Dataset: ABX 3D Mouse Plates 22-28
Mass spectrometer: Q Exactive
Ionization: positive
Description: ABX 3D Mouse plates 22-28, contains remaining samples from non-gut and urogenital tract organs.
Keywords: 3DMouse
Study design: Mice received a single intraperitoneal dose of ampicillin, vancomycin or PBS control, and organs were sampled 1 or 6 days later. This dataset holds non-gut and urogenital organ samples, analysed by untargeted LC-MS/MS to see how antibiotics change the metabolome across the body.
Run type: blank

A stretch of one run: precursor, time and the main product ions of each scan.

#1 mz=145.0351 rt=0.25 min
Product m/z | Abund
---: | ---:
55.9349 | 5
59.9409 | 3
75.9356 | 2
84.9599 | 11
86.9734 | 2
97.0077 | 5
104.0087 | 5
115.9544 | 2
118.9672 | 7
121.9661 | 24
122.0192 | 100
126.9554 | 10
133.9647 | 5

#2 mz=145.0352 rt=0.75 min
Product m/z | Abund
---: | ---:
84.9599 | 14
97.0078 | 5
104.0085 | 2
118.9675 | 2
121.9664 | 12
122.0192 | 100
126.9554 | 6
145.0345 | 3

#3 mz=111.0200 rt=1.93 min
Product m/z | Abund
---: | ---:
55.0547 | 4
55.9349 | 2
69.9342 | 11
70.0654 | 3
70.9421 | 42
70.9582 | 19
78.9989 | 3
87.0042 | 18
88.0043 | 100
88.9524 | 18
88.9685 | 6
89.0019 | 29
93.0698 | 3
97.0096 | 40
98.0075 | 7

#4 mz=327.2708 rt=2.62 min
Product m/z | Abund
---: | ---:
69.0701 | 2
71.0858 | 3
77.0056 | 35
81.0701 | 3
95.0159 | 100
95.0858 | 3
97.1013 | 2
109.0314 | 2
309.2608 | 2
310.3112 | 3
327.2747 | 23

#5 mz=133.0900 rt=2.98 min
Product m/z | Abund
---: | ---:
64.9277 | 8
88.0044 | 4
89.0020 | 100
89.0598 | 11
90.0007 | 18
98.0072 | 34
99.0062 | 9
105.0703 | 4
117.9594 | 24
118.9674 | 3
123.9642 | 11

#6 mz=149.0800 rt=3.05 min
Product m/z | Abund
---: | ---:
57.0843 | 3
68.0499 | 7
76.0926 | 3
81.0704 | 3
105.0340 | 5
107.0602 | 7
108.0556 | 7
108.0799 | 3
121.0284 | 7
121.0762 | 5
126.8459 | 3
149.0825 | 100

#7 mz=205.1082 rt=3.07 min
Product m/z | Abund
---: | ---:
72.9375 | 6
113.9638 | 100
116.0532 | 3
131.9744 | 30
154.9905 | 12
205.1087 | 6

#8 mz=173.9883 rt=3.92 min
Product m/z | Abund
---: | ---:
72.0818 | 20
94.0666 | 24
132.0809 | 100

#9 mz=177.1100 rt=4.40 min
Product m/z | Abund
---: | ---:
135.0912 | 7
136.0871 | 11
137.0947 | 6
177.1138 | 100

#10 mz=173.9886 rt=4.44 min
Product m/z | Abund
---: | ---:
79.0359 | 35
87.9771 | 51
132.0810 | 100
148.1246 | 41

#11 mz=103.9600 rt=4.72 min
Product m/z | Abund
---: | ---:
62.9295 | 100

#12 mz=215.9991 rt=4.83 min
Product m/z | Abund
---: | ---:
87.9771 | 100
98.1319 | 3
173.9884 | 49
210.2427 | 4
